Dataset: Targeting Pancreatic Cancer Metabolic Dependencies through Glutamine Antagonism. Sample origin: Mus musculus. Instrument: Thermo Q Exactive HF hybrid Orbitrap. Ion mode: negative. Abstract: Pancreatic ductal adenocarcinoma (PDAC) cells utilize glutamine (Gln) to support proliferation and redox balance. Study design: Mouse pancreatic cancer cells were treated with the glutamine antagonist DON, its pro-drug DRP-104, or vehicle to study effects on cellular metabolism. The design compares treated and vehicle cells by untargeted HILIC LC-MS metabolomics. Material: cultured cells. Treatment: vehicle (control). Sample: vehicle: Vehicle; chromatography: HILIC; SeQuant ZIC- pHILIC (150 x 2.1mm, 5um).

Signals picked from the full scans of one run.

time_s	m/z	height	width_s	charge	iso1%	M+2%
233	121.933	6.3e4	13	-	-	-
233	136.861	5.2e4	19	-	-	-
233	78.012	5.0e4	7	-	-	-
233	185.081	3.2e4	40	-	-	-
233	701.530	3.2e4	49	-	-	-
235	181.973	7.2e4	20	-	-	-
235	78.036	4.5e4	10	-	-	-
235	188.092	4.3e4	45	-	-	-
235	780.572	3.7e4	23	-	-	-
235	160.025	3.2e4	16	-	-	-
236	78.036	5.6e4	12	-	-	-
236	165.516	2.7e4	9	-	-	-
237	807.592	8.5e4	168	-	-	-
237	224.803	4.0e4	142	-	-	-
239	131.070	2.9e4	7	-	-	-
240	209.045	4.1e4	49	-	-	-
243	848.598	7.0e4	224	-	-	-
243	93.018	3.7e4	20	-	-	-
247	128.016	1.6e5	29	-	-	-
252	101.059	8.7e4	35	-	-	-
252	98.948	6.1e4	9	-	-	-
253	132.055	7.6e4	5	-	-	-
253	109.039	3.2e4	18	-	-	-
253	91.029	3.2e4	8	-	-	-
253	121.051	3.1e4	9	-	-	-
256	166.014	6.6e4	25	-	-	-
256	94.963	4.0e4	30	-	-	-
256	93.018	3.3e4	26	-	-	-
258	91.005	4.3e4	30	-	-	-
258	83.024	3.3e4	6	-	-	-
260	121.912	2.7e4	16	-	-	-
262	265.119	2.9e4	58	-	-	-
264	241.082	5.1e4	23	-	-	-
264	166.982	4.2e4	14	-	-	-
267	116.927	3.8e4	9	-	-	-
268	107.035	5.0e4	36	-	-	-
269	125.034	6.0e4	24	-	-	-
269	162.902	4.1e4	15	-	-	-
272	121.016	4.9e4	11	-	-	-
272	91.006	3.7e4	13	-	-	-
272	94.963	3.7e4	13	-	-	-
273	121.912	2.7e4	17	-	-	-
277	166.093	6.2e4	17	-	-	-
278	221.092	7.1e4	38	-	-	-
281	91.037	4.0e4	17	-	-	-
281	94.996	3.8e4	17	-	-	-
281	134.046	3.3e4	29	-	-	-
282	106.040	1.7e5	18	-	-	-
282	185.081	2.7e4	25	-	-	-
285	134.864	1.8e5	40	-	-	-
285	68.995	4.0e4	5	-	-	-
286	196.866	1.0e5	136	-	-	-
286	119.994	2.8e4	10	-	-	-
288	186.113	1.1e5	44	-	-	-
288	127.982	2.7e4	12	-	-	-
292	176.038	1.6e5	31	1	5	-
293	166.092	6.6e4	31	-	-	-
293	91.036	3.6e4	27	-	-	-
294	194.868	1.2e5	155	-	-	-
301	185.081	2.8e4	44	-	-	-
303	143.107	3.3e4	90	-	-	-
304	251.103	1.0e5	34	1	11	-
304	107.035	2.9e4	15	-	-	-
308	107.035	7.2e4	7	-	-	-
312	168.066	1.3e5	15	-	-	-
312	87.044	5.8e4	39	-	-	-
315	137.035	3.5e4	23	-	-	-
316	94.962	4.2e4	5	-	-	-
319	85.028	1.2e5	25	-	-	-
319	191.082	8.4e4	23	-	-	-
319	166.093	7.1e4	17	-	-	-
324	106.040	9.6e4	6	-	-	-
327	107.933	1.6e5	171	-	-	-
327	91.005	3.6e4	17	-	-	-
327	227.139	2.9e4	43	-	-	-
331	172.957	4.6e4	20	-	-	-
332	110.997	5.0e4	18	-	-	-
332	121.913	2.8e4	16	-	-	-
332	195.990	2.8e4	26	-	-	-
333	834.619	3.0e4	221	-	-	-
335	111.040	5.1e4	20	-	-	-
336	195.991	2.7e4	18	-	-	-
340	187.108	7.9e4	26	-	-	-
340	615.309	5.4e4	27	1	26	-
340	162.052	4.3e4	22	-	-	-
340	158.045	4.1e4	21	-	-	-
340	267.145	3.0e4	39	-	-	-
340	121.913	2.9e4	12	-	-	-
343	106.040	1.0e5	5	-	-	-
344	196.089	2.7e4	21	-	-	-
345	115.039	6.0e4	21	-	-	-
350	139.006	9.2e4	82	-	-	-
350	94.996	4.8e4	26	-	-	-
350	91.037	3.6e4	33	-	-	-
352	166.015	7.2e4	10	-	-	-
354	106.040	7.0e4	5	-	-	-
354	128.035	4.7e4	91	-	-	-
357	217.119	1.3e5	28	-	-	-
360	134.864	1.3e5	64	-	-	-
360	154.946	6.1e4	8	-	-	-
